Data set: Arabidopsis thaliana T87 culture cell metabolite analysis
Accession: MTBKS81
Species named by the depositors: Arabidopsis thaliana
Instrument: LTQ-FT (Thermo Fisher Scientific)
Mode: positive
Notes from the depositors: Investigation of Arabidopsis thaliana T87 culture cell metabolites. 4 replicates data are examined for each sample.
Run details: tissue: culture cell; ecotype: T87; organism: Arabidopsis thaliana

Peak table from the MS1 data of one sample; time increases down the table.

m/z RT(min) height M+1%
223.483 0.82 2.3e2 -
223.486 1.34 2.0e2 -
223.484 1.56 2.7e2 -
223.481 2.24 1.6e2 -
223.481 2.41 2.3e2 -
223.483 3.10 2.0e2 -
223.481 3.23 2.7e2 -
223.480 3.96 2.6e2 -
223.480 4.59 2.8e2 -
267.013 5.05 2.8e4 -
410.951 5.07 3.9e4 -
296.972 5.11 2.6e4 -
223.481 5.13 3.2e4 -
249.206 5.16 3.9e4 -
267.013 5.31 3.2e4 -
208.039 5.34 3.3e4 -
281.994 5.34 3.1e4 -
266.232 5.53 2.6e4 -
271.188 5.58 3.1e4 -
245.114 5.59 2.5e4 -
289.159 5.64 1.7e4 -
245.115 5.65 3.3e4 -
696.679 5.65 3.2e4 -
292.845 5.65 2.2e4 -
274.873 5.65 2.0e4 -
948.564 5.65 1.9e4 -
796.615 5.67 3.1e4 -
862.605 5.68 2.9e4 -
864.602 5.68 2.9e4 -
442.797 5.68 2.9e4 -
358.835 5.68 2.5e4 -
946.566 5.68 2.5e4 -
780.641 5.68 2.4e4 -
612.717 5.68 2.0e4 -
962.540 5.70 3.0e4 -
880.575 5.70 2.9e4 -
542.720 5.70 1.7e4 -
878.577 5.71 4.0e4 -
376.807 5.71 3.6e4 -
528.756 5.71 2.2e4 -
